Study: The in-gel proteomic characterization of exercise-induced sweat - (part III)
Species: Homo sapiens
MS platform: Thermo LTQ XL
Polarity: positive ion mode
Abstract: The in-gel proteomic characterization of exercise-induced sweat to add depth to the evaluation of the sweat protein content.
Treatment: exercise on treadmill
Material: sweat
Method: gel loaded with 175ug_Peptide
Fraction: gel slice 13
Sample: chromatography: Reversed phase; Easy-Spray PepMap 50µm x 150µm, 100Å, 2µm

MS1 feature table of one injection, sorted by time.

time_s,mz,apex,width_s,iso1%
1636,631.092,1.1e4,183,-
1636,688.113,8.7e3,124,-
1636,384.004,6.6e3,232,-
1636,620.050,6.3e3,98,-
1636,691.133,4.5e3,71,-
1636,478.012,4.4e3,71,-
1636,549.907,4.3e3,89,-
1644,574.060,6.2e3,89,-
1644,625.967,4.3e3,71,-
1644,639.002,4.2e3,71,-
1644,634.019,3.7e3,62,-
1653,738.133,7.2e3,71,-
1653,499.067,5.5e3,124,-
1653,596.072,3.4e3,89,-
1653,383.229,2.7e3,45,-
1653,409.293,2.5e3,80,-
1653,683.032,2.1e3,71,-
1663,1145.157,1.1e4,44,-
1663,520.953,3.3e3,89,-
1663,605.352,2.6e3,62,-
1671,559.125,7.5e3,89,-
1671,827.127,6.9e3,62,-
1671,474.036,3.0e3,80,-
1680,1128.156,1.1e4,35,-
1680,682.109,6.6e3,62,-
1680,893.143,6.6e3,44,-
1680,694.107,4.3e3,71,-
1680,537.292,4.0e3,71,-
1689,1127.611,1.4e4,27,-
1689,858.435,8.2e3,27,-
1689,678.863,8.0e3,67,-
1689,381.976,3.9e3,208,-
1689,428.250,3.3e3,54,-
1689,647.067,2.9e3,89,-
1689,449.973,2.7e3,91,-
1689,379.094,1.9e3,82,-
1689,445.029,1.9e3,53,-
1698,426.015,7.5e3,184,-
1707,917.141,1.1e4,44,-
1707,440.973,6.7e3,161,43
1707,919.133,5.4e3,44,-
1707,475.106,2.5e3,73,-
1716,460.017,5.7e3,97,-
1716,773.118,4.8e3,55,-
1716,474.006,3.8e3,98,-
1716,543.093,2.9e3,73,-
1725,559.021,1.3e4,80,37
1725,795.100,1.1e4,130,-
1725,872.344,7.9e3,31,-
1725,708.122,6.8e3,62,-
1725,913.109,5.7e3,110,-
1725,497.088,4.3e3,67,-
1733,436.059,9.6e3,121,-
1733,489.056,2.0e3,72,-
1733,604.071,1.9e3,67,-
1742,858.103,9.6e3,46,-
1742,425.001,9.5e3,170,-
1742,383.974,5.9e3,147,-
1742,351.051,4.0e3,98,-
1742,453.000,3.9e3,85,-
1742,489.978,3.9e3,138,-
1742,370.005,3.1e3,40,-
1742,389.050,3.0e3,71,-
1747,387.054,1.2e4,182,-
1747,562.084,3.1e3,88,-
1753,707.109,4.2e3,64,-
1753,586.062,3.7e3,53,-
1753,545.055,3.3e3,105,-
1762,539.037,3.2e3,85,-
1769,376.900,3.7e3,188,-
1774,560.998,3.1e3,72,-
1774,545.026,2.6e3,56,-
1774,728.985,2.3e3,40,-
1777,1006.959,7.9e3,19,-
1785,529.060,1.3e4,86,-
1785,507.078,4.5e3,61,-
1785,411.012,3.7e3,164,-
1785,649.085,3.3e3,72,-
1792,752.112,4.2e3,33,-
1792,409.292,3.3e3,22,-
1792,600.031,2.7e3,64,-
1793,808.138,4.3e3,42,-
1793,370.005,2.8e3,111,-
1793,781.121,2.7e3,39,-
1795,430.088,3.1e3,143,-
1798,443.262,1.4e4,22,-
1798,358.161,1.2e4,23,-
1798,584.340,1.1e4,25,-
1798,1046.539,7.2e3,28,-
1798,1459.765,6.1e3,22,-
1798,740.074,5.6e3,63,-
1798,586.082,4.2e3,72,-
1807,684.125,8.2e3,28,-
1807,779.369,5.6e3,25,-
1816,1046.750,9.7e3,34,92
1816,1061.423,7.6e3,21,98
1816,527.099,4.4e3,115,-
1816,1255.898,3.9e3,18,-
1816,754.044,2.9e3,37,-
1816,353.146,2.7e3,18,-
1816,466.012,2.4e3,43,-
1818,366.140,3.4e3,163,-
1818,505.063,2.2e3,22,-
1818,416.036,2.1e3,37,-
1819,915.125,8.3e3,57,-
1819,1061.256,6.4e3,42,-
1819,1256.299,4.5e3,44,-
1819,683.112,3.5e3,117,-
1823,645.054,3.9e3,35,-
1823,463.996,3.7e3,53,-
1823,531.056,2.7e3,66,-
1823,699.008,2.1e3,17,-
1825,708.102,5.8e3,48,-
1825,893.143,4.6e3,48,-
1825,1046.583,4.4e3,34,-
1825,739.082,3.7e3,56,-
1825,369.013,1.6e3,47,-
1829,360.029,5.5e3,382,-
1829,675.030,1.9e3,28,-
1830,1238.871,1.2e4,22,-
1830,1032.894,7.5e3,22,-
1830,586.062,3.1e3,40,-
1835,1239.071,1.2e4,22,-
1835,1032.225,8.6e3,22,135
1835,410.039,5.6e3,69,-
1835,585.070,3.1e3,117,-
1842,736.029,6.8e3,50,-
1842,684.105,5.0e3,91,-
1842,699.028,4.5e3,91,-
1842,726.073,3.9e3,62,-
1851,1246.875,1.3e4,28,-
1851,720.056,1.1e4,72,-
1851,409.292,5.9e3,49,-
1851,728.050,3.0e3,49,-
1851,430.088,2.5e3,64,-
1851,383.974,2.1e3,55,-
1860,1027.057,1.4e4,35,-
1860,506.985,1.1e4,43,-
1860,1025.569,8.9e3,28,-
1860,427.303,8.8e3,59,-
1860,1026.892,7.8e3,40,-
1860,1026.724,4.7e3,43,-
1860,493.057,4.3e3,85,-
1870,1162.569,1.3e4,44,-
1870,747.035,1.2e4,40,20
1870,358.161,1.1e4,55,-
1870,792.364,8.6e3,34,-
1870,647.325,5.5e3,54,-
1870,725.053,4.1e3,39,-
1870,1018.434,2.4e3,50,-
1879,502.262,4.6e3,35,-
1879,647.069,4.1e3,75,-
1885,682.900,2.1e3,48,-
1890,525.029,3.8e3,98,-
1899,495.072,3.0e3,108,-
1903,357.067,5.5e3,121,-
1903,707.003,3.2e3,54,-
1910,389.182,4.9e3,27,-
1910,527.044,4.2e3,135,-
1910,820.422,3.2e3,18,-
1915,913.908,8.0e3,22,-
1915,1028.504,6.5e3,18,-
1915,431.086,2.4e3,40,-
1923,356.070,8.1e3,246,-
1923,416.037,3.0e3,37,-
1923,411.012,2.6e3,52,-
1927,547.031,5.1e3,32,-
1927,586.082,3.1e3,42,-
1928,697.012,1.2e4,91,35
1928,971.937,6.5e3,23,-
1928,675.031,5.0e3,53,-
1928,355.970,2.6e3,21,-
1931,809.380,5.9e3,44,-
1936,914.910,4.3e3,30,-
1939,926.391,3.4e3,15,-
1943,463.996,5.2e3,112,-
1943,493.057,2.1e3,22,-
1944,413.267,2.4e3,10,-
1949,905.911,1.0e4,17,-
1949,631.320,4.1e3,10,-
1951,369.122,2.5e3,18,-
1953,661.085,4.3e3,21,-
1953,525.029,3.1e3,24,-
1955,546.019,6.0e3,61,-
1955,576.953,4.5e3,59,-
1956,418.278,5.2e3,75,-
1956,842.511,2.0e3,32,-
1958,547.011,5.5e3,34,-
1958,566.998,5.0e3,23,-
1958,560.981,4.6e3,45,-
1958,1521.813,4.2e3,40,-
1959,523.033,1.0e4,43,-
1959,473.283,5.2e3,23,-
1959,387.981,4.6e3,49,-
1960,988.511,5.7e3,13,-
1960,355.970,4.1e3,19,-
1960,650.362,3.1e3,28,-
1966,401.251,3.3e3,76,-
1966,561.011,3.1e3,66,-
1966,371.102,3.1e3,83,-
1966,416.037,2.9e3,66,-
1968,581.341,8.3e3,41,-
1968,535.979,4.6e3,55,-
1968,367.173,3.8e3,62,-
1976,1126.575,1.2e4,26,-
1976,1149.592,1.1e4,26,-
1976,1034.565,1.0e4,26,-
1976,707.384,9.7e3,28,-
1976,458.225,9.5e3,26,-
1976,694.353,9.0e3,68,-
1976,989.516,8.0e3,44,-
1976,893.484,5.7e3,59,-
1976,417.034,2.5e3,41,-
1994,793.385,1.2e4,48,42
1994,906.470,6.7e3,54,-
2000,922.464,1.3e4,26,-
2000,905.351,9.0e3,51,-
2000,1018.435,4.9e3,89,-
2000,376.900,4.8e3,152,-
2000,520.006,3.9e3,60,-
2020,941.927,6.1e3,35,-
2020,389.182,4.7e3,60,-
2020,361.026,4.3e3,84,-
2020,792.266,4.1e3,83,-
2036,1164.593,1.2e4,60,-
2036,366.140,3.3e3,68,-
2071,997.484,1.1e4,44,-
2071,351.007,6.0e3,79,-
2080,553.263,1.0e4,36,-
2080,442.230,9.7e3,81,-
2080,1149.592,6.9e3,63,-
2080,671.300,6.4e3,53,-
2089,711.842,1.2e4,44,-
2098,975.527,1.2e4,36,-
2098,361.026,4.5e3,72,-
2107,988.502,1.4e4,27,-
2107,876.459,1.2e4,36,-
2107,777.896,9.9e3,45,-
2107,849.009,8.5e3,63,-
2134,897.443,5.2e3,72,-
2134,393.298,3.6e3,168,-
2152,351.006,3.4e3,55,-
2161,905.909,5.6e3,83,-
2179,458.984,5.6e3,225,-
2179,452.978,3.1e3,75,-
2179,376.990,2.5e3,67,-
2189,981.964,1.2e4,29,-
2189,420.984,5.1e3,262,-
2189,374.964,2.7e3,75,-
2198,358.980,3.5e3,94,-
2198,363.013,3.4e3,56,-
2217,1680.809,1.4e4,57,100
2217,966.481,1.2e4,29,-
2217,893.419,1.1e4,57,-
2217,1101.503,1.0e4,29,-
2217,358.992,4.6e3,48,-
2227,1095.498,7.0e3,48,-
2236,798.375,1.4e4,75,-
2236,849.008,1.2e4,47,-
2236,903.437,1.1e4,57,-
2236,699.008,8.4e3,66,-
2236,422.980,6.4e3,242,-
2236,669.331,6.4e3,56,-
2236,465.001,3.2e3,94,-
2246,1120.525,1.1e4,38,-
2246,351.020,5.7e3,198,-
2246,461.022,4.2e3,170,-
2246,682.890,3.0e3,94,-
2255,1192.573,1.3e4,104,-
2255,1289.680,1.3e4,28,-
2255,474.202,1.2e4,37,-
2255,352.199,1.1e4,37,-
2255,882.386,1.1e4,37,-
2255,447.272,1.1e4,28,-
2255,944.477,1.1e4,56,-
2255,430.194,1.0e4,56,-
2255,473.214,9.8e3,28,-
2255,359.172,9.7e3,47,-
2255,441.162,9.1e3,37,-
2255,559.236,8.8e3,56,-
2255,1092.533,8.0e3,66,-
2255,840.474,7.7e3,28,-
2255,768.343,7.4e3,28,-
2255,503.107,6.2e3,113,-
2255,450.210,6.2e3,37,-
2255,376.899,5.6e3,113,-
2255,711.321,5.3e3,56,-
2255,497.759,4.8e3,85,-
2255,554.780,4.5e3,56,-
2255,361.018,2.7e3,94,-
2264,357.067,6.3e3,141,-
2264,400.985,5.8e3,66,-
2264,453.051,2.7e3,75,-
2274,675.030,1.4e4,75,-
2293,356.070,6.9e3,549,-
2293,476.995,3.7e3,56,-
2302,1467.695,1.4e4,67,62
2302,670.356,1.1e4,57,-
2302,688.367,1.0e4,66,-
2302,490.266,9.7e3,57,-
2302,443.012,6.0e3,189,-
2302,361.188,5.1e3,113,-
2302,358.992,3.5e3,151,-
2302,363.014,3.3e3,66,-
2302,413.240,3.1e3,48,-
2312,1059.520,1.3e4,38,-
2312,557.272,1.3e4,76,-
2312,1595.756,1.2e4,48,86
2312,591.314,8.8e3,57,-
2312,462.271,8.0e3,67,-
2312,354.984,7.4e3,104,-
2312,361.025,3.2e3,436,-
2321,999.825,1.4e4,29,-
2321,1145.616,6.6e3,235,-
2321,932.786,6.5e3,56,115
2321,426.015,5.3e3,132,-
2321,553.964,3.5e3,113,-
2331,996.498,1.4e4,47,-
2331,441.957,6.3e3,75,-
2331,1202.694,5.6e3,56,-
2331,482.004,3.6e3,161,-
2331,370.882,3.4e3,57,-
2340,425.985,1.2e4,75,-
2340,453.984,5.4e3,56,-
2340,1150.594,4.6e3,75,-
2349,1106.063,1.4e4,37,-
2349,390.210,1.1e4,28,-
2349,465.177,9.7e3,37,-
2349,1082.508,3.2e3,56,-
2359,961.662,1.1e4,85,-
2359,1205.079,9.4e3,103,-
2359,1201.825,8.3e3,47,-
2359,1127.522,5.8e3,113,-
2359,910.246,4.0e3,94,-
2368,1018.435,1.3e4,38,-
2368,961.462,9.0e3,47,-
2368,1203.578,8.8e3,122,265
2377,836.919,1.1e4,38,-
2377,798.374,9.4e3,38,-
2377,938.472,7.9e3,94,-
2377,903.936,3.4e3,94,-
2377,452.978,3.1e3,113,-
2387,778.395,4.5e3,56,-
2406,964.265,8.5e3,28,-
2406,1242.934,4.5e3,84,-
2415,675.030,9.9e3,47,-
2415,699.008,6.4e3,46,-
2415,1016.541,5.5e3,85,-
2415,422.980,4.4e3,132,-
2424,639.337,1.3e4,37,-
2424,1192.574,1.3e4,66,-
2424,1144.613,1.3e4,141,-
2424,1091.529,1.3e4,56,-
2424,887.503,1.1e4,28,-
2424,589.229,1.1e4,56,-
2424,1437.715,1.1e4,28,88
2424,413.167,1.1e4,37,-
2424,1544.884,1.1e4,28,65
2424,489.278,1.0e4,38,-
2424,352.199,1.0e4,28,-
2424,707.425,9.9e3,28,-
2424,1205.581,9.8e3,112,-
2424,447.271,9.8e3,37,-
2424,463.996,9.4e3,37,-
2424,1080.560,9.2e3,28,94
2424,596.798,8.6e3,28,-
2424,559.236,8.1e3,28,-
2424,376.194,6.9e3,28,-
2424,702.313,6.3e3,93,-
2424,358.217,6.0e3,84,-
2424,648.383,5.9e3,38,-
2424,882.386,5.7e3,75,-
2424,450.210,5.6e3,56,-
2424,1204.830,5.0e3,122,147
2424,964.665,5.0e3,112,-
2424,682.368,4.0e3,94,-
2433,1182.252,9.0e3,38,-
2433,1000.532,8.0e3,57,-
2433,827.686,7.4e3,56,-
2433,359.168,6.6e3,65,-
2433,827.438,6.4e3,75,-
2453,1199.567,6.0e3,47,-
2471,376.900,5.7e3,342,-
2471,551.257,3.9e3,85,-
2471,1203.576,3.6e3,85,-
2471,780.373,3.4e3,75,-
2471,1120.563,2.9e3,47,-
2499,996.499,5.4e3,86,-
2499,1189.680,3.0e3,66,-
2509,878.916,9.0e3,67,128
2509,831.441,5.4e3,114,-
2509,715.447,4.3e3,67,-
2519,1205.327,3.7e3,95,-
2528,798.375,3.2e3,104,-
2538,1110.563,4.1e3,87,-
2538,1121.516,3.4e3,57,-
2538,430.194,3.2e3,115,-
2567,964.475,2.8e3,57,-
2567,870.920,2.4e3,48,-
2576,657.320,5.5e3,55,-
